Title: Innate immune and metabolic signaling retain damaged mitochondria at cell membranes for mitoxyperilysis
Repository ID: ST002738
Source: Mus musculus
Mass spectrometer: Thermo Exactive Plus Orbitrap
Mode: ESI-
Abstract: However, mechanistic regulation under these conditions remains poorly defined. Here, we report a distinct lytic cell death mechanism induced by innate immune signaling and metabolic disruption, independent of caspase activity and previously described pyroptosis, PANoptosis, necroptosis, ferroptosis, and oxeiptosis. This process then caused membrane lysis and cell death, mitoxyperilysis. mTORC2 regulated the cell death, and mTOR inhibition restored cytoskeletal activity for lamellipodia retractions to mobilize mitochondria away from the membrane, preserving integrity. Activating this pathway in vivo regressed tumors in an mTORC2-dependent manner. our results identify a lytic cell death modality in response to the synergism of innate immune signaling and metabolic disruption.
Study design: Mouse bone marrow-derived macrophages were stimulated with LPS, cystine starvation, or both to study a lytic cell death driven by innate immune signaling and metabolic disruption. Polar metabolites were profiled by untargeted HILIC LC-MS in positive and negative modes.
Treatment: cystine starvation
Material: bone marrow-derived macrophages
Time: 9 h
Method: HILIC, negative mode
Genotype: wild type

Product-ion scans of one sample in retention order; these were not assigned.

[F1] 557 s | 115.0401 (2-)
115.0401|100
71.0498|40
69.0342|17
71.0135|16
97.0295|5
97.9314|5
113.0244|4

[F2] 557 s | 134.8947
134.8947|100
99.9258|1

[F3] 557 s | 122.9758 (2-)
122.9759|100
79.9571|59
94.9808|52
64.9698|2

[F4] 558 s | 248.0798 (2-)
248.0801|100
184.0020|26
184.5050|6
191.0099|2
62.0831|1
53.1164|1
176.9943|1
177.4978|1
191.5134|1
79.9570|1

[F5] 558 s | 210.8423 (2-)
94.9250|100
92.9279|93
139.0765|9
167.1080|6
136.9880|4
96.9601|4
152.8840|2

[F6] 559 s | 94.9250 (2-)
94.9250|100
79.9571|20

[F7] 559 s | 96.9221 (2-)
96.9221|100
81.9529|4
69.0341|1
78.9587|1
79.9570|1

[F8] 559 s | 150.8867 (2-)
92.9279|100

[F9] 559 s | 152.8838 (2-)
94.9250|100
92.9280|52
94.9808|22
78.9588|2

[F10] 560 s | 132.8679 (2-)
132.8680|100
75.0084|3
63.5849|1

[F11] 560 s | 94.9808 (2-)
94.9808|100
79.9571|28

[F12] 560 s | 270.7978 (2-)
94.9250|100
92.9279|49
96.9221|16
152.8838|10
154.8809|4

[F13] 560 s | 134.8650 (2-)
134.8655|100
99.9258|3

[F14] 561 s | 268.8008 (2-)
92.9279|100
94.9250|64
152.8839|8
150.8868|6

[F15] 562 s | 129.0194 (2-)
85.0293|100
129.0195|11

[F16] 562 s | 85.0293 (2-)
85.0293|100
75.8560|1
80.9023|1
57.9262|1
81.6570|1
68.5496|1
103.3672|1
77.8517|1
75.1682|1
51.2661|1
66.5250|1
69.0940|1
96.7177|1

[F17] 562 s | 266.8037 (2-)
92.9280|100
150.8867|9
135.0313|2

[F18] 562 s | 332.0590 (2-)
166.5420|100
321.1697|96
274.5126|93
159.2790|92
282.3237|88
223.1718|88
208.4898|88
138.0571|84
84.9199|78
62.9828|78
144.9256|77
94.1360|75
198.9517|75
74.8032|73
110.5919|73
91.2006|71
64.8597|68
62.1669|63
87.4128|62
64.4452|61

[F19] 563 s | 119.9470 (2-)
61.9879|100
119.9470|5
79.9571|2

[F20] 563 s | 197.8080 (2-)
162.8393|100
197.8081|93
160.8421|44
69.0341|5
154.1237|4
117.2062|3
85.7599|3
181.0531|3
103.2750|3
162.1589|3
110.7915|3
150.6057|3
199.9563|3
125.1745|3
75.3220|3
78.7094|2
153.2807|2
111.4798|2
54.8088|2
54.0111|2
65.7530|2
59.7349|2

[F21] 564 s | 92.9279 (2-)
92.9279|100
93.0345|1

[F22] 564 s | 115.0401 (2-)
115.0401|100
71.0498|34
69.0341|18
71.0135|15
97.9314|4
113.0246|4
97.0295|3

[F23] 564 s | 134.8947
134.8947|100
99.9258|1

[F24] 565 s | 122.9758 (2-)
122.9759|100
79.9571|62
94.9808|53
64.9698|2
59.0134|1

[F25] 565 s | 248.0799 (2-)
248.0801|100
184.0019|24
184.5055|9
185.0076|2
62.0831|1
191.0100|1
53.1165|1
79.9570|1
62.0848|1
91.6343|1

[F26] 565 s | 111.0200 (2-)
111.0200|100
79.9571|5
108.5843|1
89.5843|1
77.9941|1
67.2638|1
73.8619|1
61.6710|1
57.8784|1
74.0914|1
50.7181|1

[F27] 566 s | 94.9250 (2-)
94.9250|100
79.9571|18

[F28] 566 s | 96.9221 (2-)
96.9221|100
81.9529|3
78.9588|1

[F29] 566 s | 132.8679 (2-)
132.8679|100
75.0084|3
63.5803|1

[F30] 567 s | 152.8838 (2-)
94.9250|100
92.9280|56
94.9808|31

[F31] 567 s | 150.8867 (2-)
92.9280|100

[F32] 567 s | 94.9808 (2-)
94.9808|100
79.9571|31

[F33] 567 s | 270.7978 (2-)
94.9250|100
92.9280|46
96.9221|15
152.8838|7
154.8808|3

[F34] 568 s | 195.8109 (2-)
160.8422|100
195.8110|54

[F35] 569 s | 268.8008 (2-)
92.9279|100
94.9250|69
152.8839|9
150.8867|6

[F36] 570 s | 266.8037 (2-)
92.9280|100
150.8868|9
135.0314|3

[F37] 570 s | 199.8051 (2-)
199.8052|100
162.8393|89
164.8362|83
97.0407|3

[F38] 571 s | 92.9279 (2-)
92.9279|100
93.0345|1

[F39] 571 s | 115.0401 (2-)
115.0401|100
71.0498|36
69.0342|20
71.0135|15
97.0295|6
113.0245|4

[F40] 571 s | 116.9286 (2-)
116.9286|100
99.9258|12
59.0133|11
73.0291|5
71.0498|2
87.0449|1

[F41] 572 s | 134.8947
134.8947|100
99.9258|1

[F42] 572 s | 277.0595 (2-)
129.0670|100
191.1192|60
87.0562|41
164.0717|27
125.0358|27
147.0454|16
91.0552|13
111.0565|6
227.0937|4
91.6322|4
257.4474|4
237.0781|4
96.9222|4
135.2364|4
116.9771|3
205.0176|3
239.6301|3
162.9031|3
224.2343|3
91.7346|3
95.4844|3
213.8951|3

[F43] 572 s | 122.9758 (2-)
122.9758|100
79.9571|61
94.9808|54
64.9698|2
59.0133|1

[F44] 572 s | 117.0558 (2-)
59.0133|100
99.9258|80
117.0558|57
73.0291|31
71.0498|15
87.0450|4

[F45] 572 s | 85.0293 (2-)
85.0293|100
91.1661|1
87.0563|1
54.8462|1
94.2987|1
64.8530|1
50.1470|1
57.2044|1
61.7748|1
52.2187|1
51.4804|1

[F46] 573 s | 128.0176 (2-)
101.0067|100
128.0177|90
57.9751|79
86.0068|25
58.9955|14
84.0452|9
74.9906|6
94.0298|4
84.9990|4
87.9987|2
73.0114|2

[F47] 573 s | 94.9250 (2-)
94.9250|100
79.9571|16

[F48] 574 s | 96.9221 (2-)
96.9221|100
81.9529|4
55.0183|2
78.9588|2
91.6321|1

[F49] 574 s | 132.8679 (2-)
132.8680|100
75.0085|2

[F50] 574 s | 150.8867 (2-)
92.9279|100

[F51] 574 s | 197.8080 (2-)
162.8393|100
197.8082|81
160.8422|35

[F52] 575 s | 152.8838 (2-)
94.9250|100
92.9279|52
94.9808|29
78.9587|5

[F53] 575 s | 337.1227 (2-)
164.0719|100
141.0671|52
189.0705|41
147.0453|29
99.0564|20
98.0611|18
203.1192|14
337.1232|12
172.0439|12
147.0599|11
251.1223|10
245.0930|9
58.0293|9
123.0565|7
245.1297|6
233.0932|6
279.0809|5
295.1130|4
162.0923|4
91.0552|4
115.0515|4
72.0087|3

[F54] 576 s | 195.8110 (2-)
160.8423|100
195.8111|64
152.0024|7
124.0076|5
122.5130|4
123.0185|4
83.3251|4
119.5249|4
120.7424|4
79.9570|4
115.5272|3
199.7550|3
69.1159|3
89.7839|3
56.4752|3
112.3414|3
77.8791|3
80.6301|3
52.1209|3
52.2481|3
78.6858|3

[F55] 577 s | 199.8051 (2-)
199.8052|100
162.8393|90
164.8361|80
97.0406|19
122.0610|6
208.7735|5
107.3973|5
61.9878|5
197.6893|5
69.1705|5
113.7122|5
202.1896|4
108.1295|4
98.7237|4
88.7432|4
87.9881|4
55.9640|4
55.7803|4
85.9068|4
113.6860|4
62.7071|4
85.5743|4

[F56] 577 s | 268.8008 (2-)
92.9279|100
94.9250|68
152.8838|8
150.8867|6

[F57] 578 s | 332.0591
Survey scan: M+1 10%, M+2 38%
269.1109|100
189.0927|97
107.9576|96
55.9790|84
68.9906|81

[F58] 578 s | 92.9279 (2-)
92.9279|100
93.0345|2

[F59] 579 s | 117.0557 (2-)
59.0133|100
117.0558|46
99.9258|19
73.0292|7
71.0499|5

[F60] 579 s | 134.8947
134.8948|100
99.9258|1

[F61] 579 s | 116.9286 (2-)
116.9286|100
59.0133|70
99.9258|11
73.0291|5
71.0498|3

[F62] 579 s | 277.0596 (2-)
125.0358|100
129.0672|65
191.1190|57
164.0718|26
87.0561|21
134.0376|20
203.8007|14
215.8028|14
298.6960|14
228.0609|13
169.7950|13
100.7725|13
96.2334|13
80.9311|12
78.0116|12
157.3229|12
210.7449|12
62.0804|12
133.4800|12
110.1904|12
109.9543|12
74.3849|11

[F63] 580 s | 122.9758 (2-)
122.9759|100
79.9571|61
94.9808|55
64.9698|2
59.0133|1
